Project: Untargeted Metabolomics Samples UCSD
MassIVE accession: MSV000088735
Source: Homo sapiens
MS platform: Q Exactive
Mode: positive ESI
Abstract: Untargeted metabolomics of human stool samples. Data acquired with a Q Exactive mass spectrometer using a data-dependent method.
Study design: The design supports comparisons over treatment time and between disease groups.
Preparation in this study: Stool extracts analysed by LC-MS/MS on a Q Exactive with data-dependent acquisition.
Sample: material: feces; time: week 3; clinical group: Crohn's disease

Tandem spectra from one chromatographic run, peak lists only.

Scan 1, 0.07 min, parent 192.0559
179.035 10
171.038 9
170.973 4
169.040 58
167.024 9
153.027 18
152.032 4
151.029 100
149.014 11
128.019 4
123.965 4
107.960 8
87.092 5
87.044 4

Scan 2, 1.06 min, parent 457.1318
457.131 100
298.803 5
244.129 9
217.276 5
204.986 6
193.871 6
188.071 7
116.071 9
115.997 5
106.902 5
72.081 12
70.065 10
51.965 4

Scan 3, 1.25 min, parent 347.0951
347.095 100
330.382 7
330.124 7
305.071 7
233.789 7
231.113 6
193.909 8
163.010 7
129.103 7
86.096 10
84.081 13
72.081 12
70.065 8
56.013 5

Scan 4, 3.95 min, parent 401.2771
401.277 77
98.096 100

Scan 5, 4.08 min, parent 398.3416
398.395 1
398.342 100

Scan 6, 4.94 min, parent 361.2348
361.234 100
309.242 6
165.091 10
147.117 5
137.133 5
135.117 5
121.101 7
109.101 9
107.086 6
99.044 5
97.065 7
95.085 10
93.070 8
89.060 7
81.070 13
79.054 5
71.049 6
67.054 6

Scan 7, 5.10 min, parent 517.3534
517.351 100
387.702 5
354.762 5
288.171 5
197.936 5
187.148 5
165.091 7
163.147 6
133.101 5
121.101 10
109.101 8
107.086 5
95.085 9
91.893 5
90.977 9
81.070 11
77.035 4
69.070 5

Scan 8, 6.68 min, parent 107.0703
88.076 50
86.006 95
75.066 43
66.034 100

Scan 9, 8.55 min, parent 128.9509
113.964 62
111.968 5
96.009 4
87.004 100
86.006 7
77.999 38

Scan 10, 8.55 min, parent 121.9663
121.966 11
100.024 3
88.023 26
79.018 100
70.013 50
62.929 8
61.008 5
56.965 26

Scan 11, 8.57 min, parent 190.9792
167.964 7
166.988 6
151.035 6
149.953 19
148.977 6
146.097 5
146.030 8
128.019 100
123.965 20
121.966 23
110.009 28
107.960 10
105.963 45
103.956 5
100.024 10
86.993 4
82.014 6
59.050 4

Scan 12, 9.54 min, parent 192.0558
179.035 7
171.038 11
170.973 10
169.040 54
167.024 6
153.028 18
151.950 7
151.029 100
149.014 15
141.971 7
133.065 6
129.020 7
128.019 39
123.965 22
110.009 14
107.960 16
105.954 6
59.050 10
